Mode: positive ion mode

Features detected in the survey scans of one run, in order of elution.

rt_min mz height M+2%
1.29 148.059 5.8e1 -
1.31 514.087 7.2e1 -
1.31 136.066 2.3e1 -
1.31 325.086 1.9e1 -
1.32 460.173 5.8e1 -
1.32 543.078 5.4e1 -
1.33 112.054 6.1e1 -
1.33 157.015 4.2e1 -
1.33 130.088 2.5e1 -
1.34 189.035 3.2e1 -
1.34 133.059 2.4e1 -
1.34 278.035 1.4e1 -
1.34 451.020 3.8e1 -
1.35 115.043 3.5e1 -
1.35 242.981 2.7e1 -
1.36 263.004 7.1e1 -
1.36 147.075 2.8e1 -
1.36 230.993 2.5e1 -
1.40 141.958 2.5e1 -
1.40 113.967 1.9e1 -
1.40 134.043 1.9e1 -
1.41 261.050 2.7e1 -
1.41 111.013 2.0e1 -
1.43 104.059 3.8e1 -
1.43 130.965 1.5e1 -
1.43 102.058 1.4e1 -
1.43 268.938 1.2e1 -
1.44 113.970 1.7e1 -
1.48 123.050 7.0e1 -
1.48 141.018 7.0e1 -
1.48 449.946 6.6e1 -
1.48 143.035 6.6e1 -
1.48 405.963 4.4e1 -
1.48 420.982 4.2e1 -
1.48 228.042 4.0e1 -
1.48 332.543 2.6e1 -
1.48 123.009 1.9e1 -
1.48 454.953 1.7e1 -
1.49 104.112 3.6e1 -
1.49 451.954 2.8e1 -
1.50 227.012 5.7e1 -
1.50 391.961 3.2e1 -
1.50 203.052 1.3e1 -
1.51 157.013 7.8e1 -
1.51 440.956 6.5e1 -
1.51 391.954 3.5e1 -
1.51 589.034 3.0e1 -
1.51 215.012 6.9e1 -
1.51 147.029 5.4e1 -
1.51 175.023 5.0e1 -
1.51 148.064 3.7e1 -
1.51 568.090 3.7e1 -
1.51 187.105 3.1e1 -
1.51 263.944 2.6e1 -
1.51 147.079 2.0e1 -
1.51 682.861 1.7e1 -
1.52 433.951 1.3e1 -
1.52 116.072 1.3e1 -
1.53 261.051 2.4e1 -
1.53 175.111 2.3e1 -
1.54 348.055 3.9e1 -
1.56 158.961 2.5e1 -
1.56 128.953 2.3e1 -
1.56 188.090 2.2e1 -
1.57 141.963 4.2e1 -
1.60 256.119 2.9e1 -
1.60 187.107 1.7e1 -
1.61 277.025 3.9e1 -
1.61 166.059 2.9e1 -
1.62 128.957 2.5e1 -
1.62 124.053 1.9e1 -
1.63 524.169 1.6e1 -
1.63 396.016 1.5e1 -
1.65 229.149 2.2e1 -
1.65 170.084 2.2e1 -
1.67 147.039 1.6e1 -
1.68 292.125 1.9e1 -
1.70 121.069 1.9e1 -
1.71 128.951 2.1e1 -
1.72 330.041 2.5e1 -
1.73 113.969 2.3e1 -
1.73 166.056 3.5e1 -
1.73 275.977 1.3e1 -
1.74 147.047 2.0e1 -
1.78 141.959 6.2e1 -
1.78 128.956 2.7e1 -
1.80 645.106 3.9e1 -
1.80 538.090 3.7e1 -
1.81 696.033 3.7e1 -
1.82 115.045 1.8e1 -
1.84 415.992 6.0e1 -
1.84 816.204 3.1e1 -
1.84 525.170 1.4e1 -
1.84 205.110 3.2e1 -
1.85 229.150 7.7e1 -
1.86 524.156 3.8e1 -
1.87 166.058 6.8e1 -
1.87 119.052 5.2e1 -
1.87 124.049 1.6e1 -
1.87 298.560 1.4e1 -
1.87 188.995 1.2e1 -
1.88 484.088 6.4e1 -
1.88 308.070 6.4e1 -
1.88 184.081 2.2e1 -
1.89 152.057 6.1e1 -
1.89 219.130 5.2e1 -
1.89 189.954 3.4e1 -
1.89 247.123 3.5e1 -
1.89 355.056 3.2e1 -
1.89 290.121 3.1e1 -
1.89 213.976 2.7e1 -
1.89 175.091 1.6e1 -
1.90 143.118 1.5e1 -
1.91 113.969 4.3e1 -
1.91 142.052 2.3e1 -
1.91 116.075 1.5e1 -
1.92 170.045 5.9e1 -
1.93 169.011 3.5e1 -
1.97 589.077 2.8e1 -
1.97 410.979 2.6e1 -
1.98 268.486 3.3e1 -
1.98 128.958 2.6e1 -
1.98 165.055 1.4e1 -
1.99 339.015 1.5e1 -
2.00 113.967 3.4e1 -
2.00 158.005 1.8e1 -
2.02 780.251 4.6e1 -
2.04 285.097 2.8e1 -
2.04 288.190 2.7e1 -
2.05 258.137 3.3e1 -
2.05 474.194 2.2e1 -
2.05 241.145 2.9e1 -
2.05 435.163 1.3e1 -
2.07 253.110 1.6e1 -
2.07 322.074 1.2e1 -
2.08 241.151 2.8e1 -
2.11 326.163 1.7e1 -
2.11 128.954 3.9e1 -
2.11 157.999 1.4e1 -
2.12 246.143 2.5e1 -
2.15 422.081 3.1e1 -
2.16 123.047 2.0e1 -
2.16 186.952 1.7e1 -
2.16 478.075 3.4e1 -
2.16 152.053 1.6e1 -
2.16 464.056 1.3e1 -
2.17 338.055 1.8e1 -
2.19 481.074 4.6e1 -
2.19 569.092 3.1e1 -
2.19 574.088 2.6e1 -
2.20 158.002 2.6e1 -
2.21 141.963 6.4e1 -
2.23 114.975 1.6e1 -
2.23 111.027 1.5e1 -
2.24 574.074 2.1e1 -
2.25 166.083 1.5e1 -
2.25 151.093 1.3e1 -
2.27 296.112 7.5e1 -
2.27 351.086 5.1e1 -
2.28 186.955 2.4e1 -
2.30 293.097 1.6e1 -
2.32 388.196 3.4e1 -
2.32 145.929 1.5e1 -
2.33 130.972 3.8e1 -
2.33 141.960 3.7e1 -
2.33 361.180 1.5e1 -
2.34 286.126 4.9e1 -
2.34 162.025 1.7e1 -
2.35 179.049 4.4e1 -
2.35 139.040 3.7e1 -
2.35 111.025 1.4e1 -
2.36 314.164 2.9e1 -
2.37 215.136 3.6e1 -
2.40 130.013 1.4e1 -
2.41 328.180 3.0e1 -
2.42 141.962 3.9e1 -
2.42 114.975 1.8e1 -
2.43 305.107 5.9e1 -
2.45 128.954 3.8e1 -
2.45 138.055 3.6e1 -
2.47 113.968 5.2e1 -
2.49 116.076 4.3e1 -
2.49 452.145 3.1e1 -
2.52 141.959 5.0e1 -
2.53 319.127 1.7e1 -
2.55 149.059 6.9e1 -
2.55 107.054 2.4e1 -
2.55 103.060 4.1e1 -
2.57 746.306 1.8e1 -
2.58 137.062 4.2e1 -
2.58 398.123 2.4e1 -
2.59 158.962 7.5e1 -
2.59 179.060 3.3e1 -
2.60 745.299 4.6e1 -
2.60 344.073 3.4e1 -
2.60 434.136 7.1e1 -
2.60 128.955 4.4e1 -
2.60 206.040 3.4e1 -
2.60 130.012 1.6e1 -
2.61 745.312 3.8e1 -
2.61 143.119 1.4e1 -
2.62 359.211 2.4e1 -
2.62 215.131 1.7e1 -
2.64 317.171 5.2e1 -
2.65 369.980 6.7e1 -
2.65 113.967 5.2e1 -
2.65 169.042 1.7e1 -
2.65 213.152 1.5e1 -
2.66 249.118 6.4e1 -
2.66 155.033 3.6e1 -
2.66 157.133 2.5e1 -
2.66 355.081 2.3e1 -
2.66 370.977 2.0e1 -
2.66 261.038 4.7e1 -
2.66 165.055 2.9e1 -
2.67 123.048 2.0e1 -
2.67 614.219 1.5e1 -
2.70 233.144 2.8e1 -
2.71 130.969 4.4e1 -
2.71 111.988 1.4e1 -
2.71 404.129 5.5e1 -
2.71 422.139 2.9e1 -
2.74 290.156 3.2e1 -
2.74 505.176 1.9e1 -
2.75 177.052 2.5e1 -
2.75 229.110 2.0e1 -
2.75 130.011 1.6e1 -
2.76 128.952 4.3e1 -
2.77 158.961 7.9e1 -
2.77 516.199 4.2e1 -
2.77 274.167 2.8e1 -
2.77 316.172 1.3e1 -
2.78 102.016 1.5e1 -
2.78 159.031 1.3e1 -
2.80 223.099 2.8e1 -
2.82 417.210 1.5e1 -
2.83 186.956 2.9e1 -
2.85 204.136 2.0e1 -
2.87 189.120 5.9e1 -
2.87 141.959 3.6e1 -
2.89 288.183 3.2e1 -
2.89 344.156 2.1e1 -
2.89 116.075 1.6e1 -
2.89 347.177 1.4e1 -
2.92 247.120 3.3e1 -
2.92 114.973 1.3e1 -
2.93 243.128 4.4e1 -
2.94 189.113 1.3e1 -
2.97 213.152 2.2e1 -
2.97 358.188 1.4e1 -
2.99 158.961 7.5e1 -
3.01 186.953 2.3e1 -
3.02 130.969 4.5e1 -
3.04 158.001 3.7e1 -
3.04 111.024 2.3e1 -
3.04 554.999 1.6e1 -
3.06 169.999 1.3e1 -
3.09 116.075 1.4e1 -
3.10 434.141 3.5e1 -
3.11 130.010 1.3e1 -
3.12 757.109 3.3e1 -
3.12 111.020 1.6e1 -
3.13 158.963 7.6e1 -
3.15 158.003 3.4e1 -
3.16 113.968 5.7e1 -
3.16 130.969 4.5e1 -
3.16 102.019 1.4e1 -
3.17 141.961 3.9e1 -
3.19 146.059 6.7e1 -
3.19 237.080 3.0e1 -
3.20 159.090 3.2e1 -
3.22 140.047 1.9e1 -
3.23 249.067 5.5e1 -
3.23 158.083 3.1e1 -
3.23 231.055 1.9e1 -
3.23 113.065 1.3e1 -
3.23 195.058 1.3e1 -
3.24 115.965 1.3e1 -
3.25 267.125 4.6e1 -
3.27 130.010 1.6e1 -
3.28 728.156 1.6e1 -
3.29 128.955 3.2e1 -
3.29 332.169 2.5e1 -
3.30 360.204 2.4e1 -
3.30 281.103 1.3e1 -
3.31 494.133 2.7e1 -
3.32 419.093 6.0e1 -
3.32 170.054 2.4e1 -
3.33 447.213 1.3e1 -
3.36 227.167 2.2e1 -
3.37 581.110 6.0e1 -
3.37 563.096 1.8e1 -
3.38 190.048 4.7e1 -
3.39 743.150 2.0e1 -
3.40 571.220 1.3e1 -
3.40 601.126 1.3e1 -
3.42 147.044 7.3e1 -
3.42 449.136 2.7e1 -
3.43 110.019 1.3e1 -
3.47 102.017 1.5e1 -
3.48 197.076 4.3e1 -
3.48 259.099 3.4e1 -
3.48 227.167 1.7e1 -
3.48 436.153 3.8e1 -
3.50 141.960 3.6e1 -
3.50 130.010 1.7e1 -
3.52 111.022 2.6e1 -
3.53 457.084 4.3e1 -
3.53 186.953 2.4e1 -
3.54 776.267 2.7e1 -
3.55 117.094 5.9e1 -
3.56 743.145 5.5e1 -
3.57 440.171 1.4e1 -
3.58 147.047 2.5e1 -
3.58 377.153 2.1e1 -
3.58 111.989 1.6e1 -
3.58 102.022 1.3e1 -
3.59 634.009 3.9e1 -
3.59 680.003 2.4e1 -
3.60 608.060 7.9e1 -
3.60 1214.078 7.3e1 -
3.60 607.549 5.6e1 -
3.60 635.021 5.0e1 -
3.60 1183.148 3.0e1 -
3.63 495.266 2.6e1 -
3.64 288.002 1.4e1 -
3.66 727.148 5.8e1 -
3.67 565.100 3.2e1 -
3.68 452.141 7.9e1 -
3.68 431.077 1.9e1 -
3.70 436.151 6.5e1 -
3.70 280.071 3.9e1 -
3.70 263.131 4.5e1 -
3.70 744.144 2.7e1 -
3.73 128.951 3.8e1 -
3.75 158.002 3.1e1 -
3.75 407.150 1.8e1 -
3.75 102.018 1.4e1 -
3.75 668.272 1.5e1 -
3.77 408.156 7.4e1 -
3.78 453.137 1.8e1 -
3.78 620.038 1.7e1 -
3.79 635.024 6.1e1 -
3.79 680.010 5.7e1 -
3.79 1745.228 4.1e1 -
3.80 607.565 7.0e1 -
3.80 1739.253 5.7e1 -
3.80 1794.163 4.7e1 -
3.80 1796.181 3.8e1 -
3.80 1185.145 3.5e1 -
3.80 619.059 3.3e1 -
3.81 681.013 6.3e1 -
3.81 565.115 2.6e1 -
3.81 609.553 2.3e1 -
3.81 683.039 2.0e1 -
3.81 924.551 1.8e1 -
3.81 1219.087 1.5e1 -
3.81 407.138 1.5e1 -
3.81 1184.176 3.3e1 -
3.81 318.186 3.1e1 -
3.81 1193.178 2.4e1 -
3.81 607.076 1.7e1 -
3.81 263.124 1.4e1 -
3.83 407.138 1.5e1 -
3.84 620.047 1.4e1 -
3.85 338.530 3.4e1 -
3.86 634.018 7.6e1 -
3.86 564.106 6.5e1 -
3.86 318.023 2.2e1 -
3.86 603.080 5.5e1 -
3.86 605.067 3.2e1 -
3.86 629.084 1.9e1 -
3.87 302.195 3.3e1 -
3.88 1183.127 5.2e1 -
3.88 341.122 4.0e1 -
3.88 708.027 2.3e1 -
3.88 263.131 1.4e1 -
3.89 592.063 4.7e1 -
3.90 158.004 1.9e1 -
3.90 186.956 1.8e1 -
3.92 463.165 3.7e1 -
3.92 627.106 5.3e1 -
3.92 1243.171 4.4e1 -
3.93 635.069 4.8e1 -
3.93 545.009 2.8e1 -
3.93 333.026 2.3e1 -
3.93 663.024 2.1e1 -
3.95 158.001 2.6e1 -
3.96 788.134 2.3e1 -
3.96 596.147 1.2e1 -
3.97 141.962 3.5e1 -
3.97 128.954 4.4e1 -
3.97 130.010 1.2e1 -
3.99 102.017 1.4e1 -
4.00 158.964 6.4e1 -
4.00 130.968 4.3e1 -
4.00 145.937 1.4e1 -
4.01 432.224 1.8e1 -
4.03 227.155 4.6e1 -
4.03 416.204 3.8e1 -
